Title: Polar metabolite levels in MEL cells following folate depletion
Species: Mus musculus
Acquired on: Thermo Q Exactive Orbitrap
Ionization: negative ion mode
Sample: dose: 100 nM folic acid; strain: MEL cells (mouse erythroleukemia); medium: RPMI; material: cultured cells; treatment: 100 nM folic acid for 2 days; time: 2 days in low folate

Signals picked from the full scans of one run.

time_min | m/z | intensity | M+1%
7.62 | 503.197 | 3.7e4 | -
7.62 | 820.576 | 3.6e4 | -
7.62 | 199.098 | 3.6e4 | -
7.62 | 128.970 | 3.4e4 | -
7.66 | 202.049 | 5.9e5 | -
7.66 | 159.030 | 5.6e5 | -
7.66 | 420.146 | 4.4e5 | 23
7.66 | 212.076 | 3.5e5 | 8
7.66 | 186.087 | 2.9e5 | -
7.66 | 105.936 | 2.1e5 | -
7.66 | 174.017 | 9.8e4 | -
7.66 | 383.124 | 7.3e4 | -
7.66 | 163.040 | 7.2e4 | -
7.66 | 376.067 | 6.6e4 | -
7.66 | 236.025 | 5.3e4 | -
7.66 | 207.014 | 5.0e4 | -
7.66 | 127.077 | 4.7e4 | -
7.66 | 154.999 | 4.5e4 | -
7.66 | 205.160 | 4.5e4 | -
7.66 | 120.067 | 4.3e4 | -
7.66 | 113.025 | 4.3e4 | -
7.66 | 189.077 | 4.2e4 | -
7.66 | 127.052 | 3.9e4 | -
7.66 | 120.973 | 3.5e4 | -
7.70 | 96.978 | 2.8e5 | -
7.70 | 189.091 | 2.5e5 | -
7.70 | 261.062 | 2.4e5 | -
7.70 | 297.154 | 1.6e5 | -
7.70 | 372.095 | 1.2e5 | -
7.70 | 160.950 | 1.2e5 | -
7.70 | 366.041 | 1.0e5 | -
7.70 | 354.085 | 8.4e4 | -
7.70 | 218.023 | 7.7e4 | -
7.70 | 152.535 | 6.5e4 | -
7.70 | 302.137 | 6.1e4 | -
7.70 | 242.042 | 6.1e4 | -
7.70 | 309.173 | 6.1e4 | -
7.70 | 168.051 | 4.6e4 | -
7.70 | 144.067 | 4.6e4 | -
7.70 | 303.037 | 3.6e4 | -
7.70 | 365.137 | 3.4e4 | -
7.70 | 192.973 | 3.3e4 | -
7.73 | 266.071 | 1.3e5 | -
7.73 | 256.992 | 1.2e5 | -
7.73 | 390.983 | 1.0e5 | -
7.73 | 412.111 | 8.1e4 | -
7.73 | 362.104 | 6.5e4 | -
7.73 | 137.941 | 6.3e4 | -
7.73 | 72.970 | 6.2e4 | -
7.73 | 182.965 | 6.0e4 | -
7.73 | 94.978 | 5.9e4 | -
7.73 | 174.041 | 5.3e4 | -
7.73 | 152.036 | 4.0e4 | -
7.73 | 194.906 | 3.0e4 | -
7.77 | 172.958 | 5.8e5 | -
7.77 | 149.046 | 2.8e5 | -
7.77 | 217.017 | 2.5e5 | -
7.77 | 305.033 | 1.5e5 | -
7.77 | 367.053 | 1.4e5 | -
7.77 | 232.925 | 1.3e5 | -
7.77 | 216.033 | 8.9e4 | -
7.77 | 131.035 | 8.3e4 | -
7.77 | 88.041 | 7.8e4 | -
7.77 | 235.027 | 7.8e4 | -
7.77 | 433.196 | 7.4e4 | -
7.77 | 407.064 | 6.0e4 | -
7.77 | 258.922 | 4.9e4 | -
7.77 | 340.205 | 4.1e4 | -
7.77 | 211.035 | 4.0e4 | -
7.77 | 174.955 | 3.6e4 | -
7.77 | 125.036 | 3.5e4 | -
7.81 | 297.048 | 9.8e4 | -
7.81 | 173.958 | 7.0e4 | -
7.81 | 154.948 | 6.6e4 | -
7.81 | 135.046 | 4.5e4 | -
7.81 | 353.038 | 4.0e4 | -
7.81 | 191.109 | 3.8e4 | -
7.81 | 341.074 | 3.5e4 | -
7.81 | 158.127 | 3.0e4 | -
7.85 | 222.045 | 1.1e5 | -
7.85 | 185.083 | 5.7e4 | -
7.85 | 140.979 | 5.1e4 | -
7.85 | 140.072 | 4.4e4 | -
7.85 | 236.106 | 4.3e4 | -
7.85 | 205.833 | 4.0e4 | -
7.85 | 234.043 | 3.7e4 | -
7.85 | 118.958 | 3.0e4 | -
7.89 | 385.053 | 1.3e5 | -
7.89 | 191.029 | 8.4e4 | -
7.89 | 259.131 | 8.0e4 | -
7.89 | 134.047 | 6.8e4 | -
7.89 | 188.940 | 6.3e4 | -
7.89 | 146.025 | 4.6e4 | -
7.89 | 156.067 | 4.5e4 | -
7.89 | 222.099 | 3.6e4 | -
7.89 | 86.025 | 3.6e4 | -
7.89 | 127.015 | 3.3e4 | -
7.89 | 112.004 | 3.2e4 | -
7.93 | 90.972 | 5.4e5 | -
7.93 | 401.059 | 5.4e5 | 16
7.93 | 191.011 | 1.0e5 | -
7.93 | 245.044 | 1.0e5 | -
7.93 | 208.047 | 9.7e4 | -
7.93 | 129.014 | 9.7e4 | -
7.93 | 830.105 | 9.1e4 | -
7.93 | 170.997 | 8.7e4 | -
7.93 | 80.965 | 8.5e4 | -
7.93 | 127.040 | 6.0e4 | -
7.93 | 315.024 | 5.9e4 | -
7.93 | 131.018 | 5.7e4 | -
7.93 | 159.067 | 5.0e4 | -
7.93 | 173.082 | 4.7e4 | -
7.93 | 137.036 | 4.6e4 | -
7.93 | 216.016 | 4.2e4 | -
7.93 | 142.015 | 4.1e4 | -
7.93 | 402.549 | 4.0e4 | -
7.93 | 123.057 | 3.8e4 | -
7.93 | 129.059 | 3.2e4 | -
7.93 | 113.996 | 3.1e4 | -
7.96 | 218.031 | 4.1e5 | -
7.96 | 321.047 | 3.4e5 | -
7.96 | 248.701 | 2.4e5 | -
7.96 | 259.005 | 1.7e5 | -
7.96 | 344.037 | 1.6e5 | -
7.96 | 382.064 | 1.5e5 | -
7.96 | 425.059 | 1.4e5 | -
7.96 | 107.934 | 1.2e5 | -
7.96 | 313.005 | 1.1e5 | -
7.96 | 134.865 | 1.1e5 | -
7.96 | 414.541 | 8.4e4 | -
7.96 | 215.013 | 6.5e4 | -
7.96 | 168.082 | 5.8e4 | -
7.96 | 423.042 | 5.8e4 | -
7.96 | 145.051 | 5.4e4 | -
7.96 | 248.974 | 4.9e4 | -
7.96 | 249.035 | 4.9e4 | -
7.96 | 154.015 | 4.8e4 | -
7.96 | 323.063 | 4.4e4 | -
7.96 | 89.794 | 4.0e4 | -
7.96 | 102.028 | 3.5e4 | -
7.96 | 89.793 | 3.3e4 | -
7.96 | 410.060 | 3.1e4 | -
7.96 | 363.022 | 3.1e4 | -
8.00 | 135.945 | 1.6e5 | -
8.00 | 381.544 | 1.2e5 | -
8.00 | 198.955 | 1.1e5 | -
8.00 | 172.971 | 9.7e4 | -
8.00 | 364.120 | 7.2e4 | -
8.00 | 369.100 | 5.4e4 | -
8.00 | 220.065 | 5.4e4 | -
8.00 | 227.079 | 4.7e4 | -
8.00 | 222.916 | 4.5e4 | -
8.00 | 163.113 | 4.1e4 | -
8.00 | 168.955 | 3.3e4 | -
8.00 | 138.988 | 3.3e4 | -
8.04 | 264.055 | 3.5e5 | -
8.04 | 96.978 | 2.9e5 | -
8.04 | 130.051 | 1.3e5 | -
8.04 | 262.094 | 1.2e5 | -
8.04 | 149.035 | 8.2e4 | -
8.04 | 151.997 | 7.3e4 | -
8.04 | 134.048 | 6.9e4 | -
8.04 | 277.145 | 4.2e4 | -
8.04 | 379.070 | 3.8e4 | -
8.04 | 194.906 | 3.7e4 | -
8.04 | 499.571 | 3.6e4 | -
8.04 | 190.932 | 3.4e4 | -
8.04 | 184.968 | 3.0e4 | -
8.04 | 234.043 | 3.0e4 | -
8.08 | 383.116 | 2.7e5 | 13
8.08 | 250.094 | 1.3e5 | -
8.08 | 360.073 | 7.9e4 | -
8.08 | 100.041 | 6.1e4 | -
8.08 | 100.012 | 6.1e4 | -
8.08 | 158.083 | 5.3e4 | -
8.08 | 279.234 | 4.5e4 | -
8.08 | 257.968 | 4.5e4 | -
8.08 | 187.062 | 4.2e4 | -
8.08 | 227.093 | 3.8e4 | -
8.08 | 128.981 | 3.0e4 | -
8.12 | 156.944 | 1.7e5 | -
8.12 | 399.101 | 1.1e5 | -
8.12 | 207.035 | 8.4e4 | -
8.12 | 191.012 | 8.2e4 | -
8.12 | 166.958 | 5.9e4 | -
8.12 | 381.091 | 5.4e4 | -
8.12 | 322.051 | 5.2e4 | -
8.12 | 174.955 | 4.4e4 | -
8.12 | 236.106 | 3.4e4 | -
8.16 | 122.968 | 2.3e5 | -
8.16 | 113.025 | 5.3e4 | -
8.16 | 242.115 | 4.8e4 | -
8.16 | 179.057 | 4.4e4 | -
8.16 | 237.078 | 3.6e4 | -
8.16 | 228.206 | 3.3e4 | -
8.16 | 173.002 | 3.0e4 | -
8.20 | 165.020 | 6.2e5 | -
8.20 | 96.978 | 3.1e5 | -
8.20 | 171.078 | 1.6e5 | -
8.20 | 94.993 | 1.1e5 | -
8.20 | 173.083 | 9.3e4 | -
8.20 | 161.046 | 8.4e4 | -
8.20 | 300.040 | 7.6e4 | -
8.20 | 168.051 | 5.6e4 | -
8.20 | 258.922 | 5.3e4 | -
8.20 | 211.035 | 4.3e4 | -
8.20 | 99.020 | 3.9e4 | -
8.20 | 171.042 | 3.7e4 | -
8.20 | 185.155 | 3.6e4 | -
8.20 | 126.020 | 3.6e4 | -
8.20 | 290.089 | 3.5e4 | -
8.20 | 197.958 | 3.4e4 | -
8.23 | 164.039 | 2.2e5 | -
8.23 | 243.063 | 1.1e5 | -
8.23 | 170.994 | 1.1e5 | -
8.23 | 96.985 | 7.6e4 | -
8.23 | 143.035 | 7.2e4 | -
8.23 | 188.021 | 7.0e4 | -
8.23 | 580.261 | 6.8e4 | -
8.23 | 167.058 | 5.5e4 | -
8.23 | 122.025 | 4.7e4 | -
8.23 | 321.014 | 4.0e4 | -
8.23 | 100.988 | 3.9e4 | -
8.23 | 74.994 | 3.5e4 | -
8.27 | 380.049 | 1.1e5 | -
8.27 | 129.015 | 8.2e4 | -
8.27 | 369.009 | 6.8e4 | -
8.27 | 170.053 | 6.1e4 | -
8.27 | 286.105 | 5.8e4 | -
8.27 | 175.062 | 5.1e4 | -
8.27 | 250.987 | 5.1e4 | -
8.27 | 120.973 | 4.7e4 | -
8.27 | 124.041 | 4.2e4 | -
8.27 | 128.971 | 3.3e4 | -
8.27 | 199.098 | 3.3e4 | -
8.31 | 90.972 | 5.6e5 | -
8.31 | 277.105 | 2.7e5 | -
8.31 | 304.116 | 1.2e5 | -
8.31 | 337.042 | 1.0e5 | -
8.31 | 363.022 | 8.7e4 | -
8.31 | 129.026 | 7.8e4 | -
8.31 | 164.981 | 7.6e4 | -
8.31 | 387.020 | 7.4e4 | -
8.31 | 389.054 | 5.8e4 | -
8.31 | 309.035 | 4.5e4 | -
8.31 | 86.025 | 4.0e4 | -
8.31 | 155.072 | 3.3e4 | -
8.31 | 99.045 | 3.2e4 | -
8.35 | 95.980 | 4.3e5 | -
8.35 | 378.099 | 4.2e5 | -
8.35 | 172.002 | 3.8e5 | -
8.35 | 133.015 | 3.3e5 | -
8.35 | 243.028 | 3.0e5 | -
8.35 | 204.016 | 1.7e5 | -
8.35 | 202.073 | 1.3e5 | -
8.35 | 325.043 | 1.1e5 | -
8.35 | 245.000 | 1.1e5 | -
8.35 | 342.078 | 1.1e5 | -
8.35 | 78.959 | 1.0e5 | -
8.35 | 127.976 | 7.0e4 | -
8.35 | 226.182 | 6.9e4 | -
8.35 | 138.942 | 5.7e4 | -
8.35 | 407.064 | 5.2e4 | -
8.35 | 343.030 | 3.4e4 | -
8.35 | 219.035 | 3.1e4 | -
8.39 | 267.026 | 5.5e5 | -
8.39 | 355.053 | 4.6e5 | -
8.39 | 232.984 | 4.4e5 | -
8.39 | 76.970 | 4.4e5 | -
8.39 | 363.039 | 3.9e5 | -
8.39 | 409.045 | 3.9e5 | -
8.39 | 457.053 | 3.5e5 | -
8.39 | 128.983 | 2.7e5 | -
8.39 | 188.546 | 2.6e5 | -
8.39 | 390.037 | 2.4e5 | -
8.39 | 491.095 | 2.3e5 | -
8.39 | 379.017 | 2.2e5 | -
8.39 | 205.000 | 1.9e5 | -
8.39 | 385.019 | 1.7e5 | -
8.39 | 195.052 | 1.6e5 | -
8.39 | 406.045 | 1.5e5 | -
8.39 | 423.012 | 1.5e5 | -
8.39 | 257.042 | 1.4e5 | -
8.39 | 408.048 | 1.2e5 | -
8.39 | 245.115 | 1.0e5 | -
8.39 | 134.048 | 8.5e4 | -
8.39 | 154.948 | 8.3e4 | -
8.39 | 358.072 | 8.2e4 | -
8.39 | 399.043 | 7.6e4 | -
8.39 | 154.999 | 7.2e4 | -
8.39 | 407.002 | 6.8e4 | -
8.39 | 349.018 | 6.7e4 | -
8.39 | 166.023 | 6.5e4 | -
8.39 | 449.070 | 6.4e4 | -
8.39 | 402.046 | 6.4e4 | -
8.39 | 145.062 | 6.1e4 | -
8.39 | 513.077 | 5.6e4 | -
8.39 | 353.038 | 5.4e4 | -
8.39 | 112.004 | 3.7e4 | -
8.39 | 138.988 | 3.6e4 | -
8.43 | 435.056 | 4.9e5 | -
8.43 | 116.983 | 4.8e5 | -
8.43 | 103.004 | 4.1e5 | -
8.43 | 181.072 | 3.9e5 | -
8.43 | 285.537 | 3.0e5 | -
8.43 | 337.059 | 1.9e5 | -
8.43 | 135.035 | 1.9e5 | -
8.43 | 464.065 | 1.9e5 | -
8.43 | 664.121 | 1.8e5 | -
8.43 | 383.065 | 1.8e5 | -
8.43 | 421.040 | 1.6e5 | -
8.43 | 380.066 | 1.0e5 | -
8.43 | 381.050 | 9.4e4 | -
8.43 | 455.083 | 8.2e4 | -
8.43 | 331.556 | 8.2e4 | -
8.43 | 382.081 | 8.0e4 | -
8.43 | 362.043 | 6.8e4 | -
8.43 | 364.070 | 6.3e4 | -
8.46 | 357.069 | 4.5e5 | -
8.46 | 308.068 | 4.3e5 | -
8.46 | 352.070 | 2.5e5 | -
8.46 | 350.055 | 2.1e5 | -
8.46 | 157.012 | 2.0e5 | -
8.46 | 352.058 | 1.8e5 | -
8.46 | 306.051 | 1.4e5 | -
8.46 | 269.015 | 1.0e5 | -
8.46 | 208.066 | 1.0e5 | -
8.46 | 403.063 | 8.1e4 | -
8.46 | 356.057 | 6.8e4 | -
8.46 | 152.996 | 5.2e4 | -
8.50 | 192.989 | 2.4e5 | -
8.50 | 334.060 | 2.2e5 | -
8.50 | 303.003 | 1.5e5 | -
8.50 | 84.046 | 1.5e5 | -
8.50 | 268.961 | 1.3e5 | -
8.50 | 396.079 | 1.2e5 | -
8.50 | 174.078 | 8.1e4 | -
8.50 | 326.074 | 7.9e4 | -
8.54 | 134.895 | 4.1e5 | -
8.54 | 199.806 | 4.1e5 | -
8.54 | 200.021 | 4.0e5 | -
8.54 | 309.047 | 2.9e5 | -
8.54 | 444.084 | 2.8e5 | -
8.54 | 239.004 | 2.6e5 | -
8.54 | 162.024 | 2.4e5 | -
8.54 | 245.126 | 1.7e5 | -
8.54 | 136.892 | 1.4e5 | -
8.54 | 317.033 | 1.2e5 | -
8.54 | 333.064 | 7.0e4 | -
8.58 | 166.976 | 5.9e5 | -
8.58 | 288.032 | 5.6e5 | -
8.58 | 136.864 | 5.1e5 | -
8.58 | 167.837 | 2.2e5 | -
8.58 | 310.014 | 2.0e5 | -
8.58 | 210.991 | 1.9e5 | -
8.58 | 74.962 | 1.6e5 | -
8.58 | 217.049 | 1.4e5 | -
8.58 | 138.861 | 9.9e4 | -
8.58 | 212.988 | 8.3e4 | -
8.62 | 330.920 | 3.2e5 | -
8.62 | 348.088 | 2.8e5 | -
8.62 | 169.835 | 2.7e5 | -
8.62 | 227.113 | 2.6e5 | -
8.62 | 290.029 | 1.8e5 | -
8.62 | 227.087 | 1.6e5 | -
8.62 | 320.093 | 1.5e5 | -
8.62 | 424.078 | 1.1e5 | -
8.66 | 168.837 | 3.4e5 | -
8.66 | 263.089 | 3.1e5 | -
8.66 | 252.942 | 2.3e5 | -
8.66 | 118.015 | 1.9e5 | -
8.66 | 110.899 | 1.8e5 | -
8.66 | 293.998 | 1.8e5 | -
8.66 | 182.029 | 1.4e5 | -
8.66 | 193.018 | 1.1e5 | -
8.66 | 329.154 | 8.7e4 | -
8.69 | 152.884 | 5.2e5 | -
8.69 | 96.922 | 4.9e5 | -
8.69 | 150.887 | 4.7e5 | -
8.69 | 108.902 | 3.6e5 | -
8.69 | 130.890 | 3.1e5 | -
8.69 | 408.061 | 3.1e5 | -
8.69 | 268.802 | 3.0e5 | -
8.69 | 358.127 | 2.7e5 | -
8.69 | 198.955 | 2.5e5 | -
8.69 | 148.864 | 2.5e5 | -
8.69 | 128.901 | 2.4e5 | -
8.69 | 120.013 | 2.4e5 | -
8.69 | 217.017 | 1.9e5 | -
8.69 | 313.005 | 1.7e5 | -
8.69 | 390.983 | 1.1e5 | -
8.71 | 508.068 | 3.1e4 | -
8.73 | 210.932 | 6.1e5 | -
8.73 | 246.058 | 4.4e5 | -
8.73 | 286.913 | 4.2e5 | -
8.73 | 126.904 | 3.8e5 | -
8.73 | 70.946 | 3.7e5 | -
8.73 | 128.893 | 3.1e5 | -
8.73 | 130.958 | 2.8e5 | -
8.73 | 321.005 | 2.4e5 | -
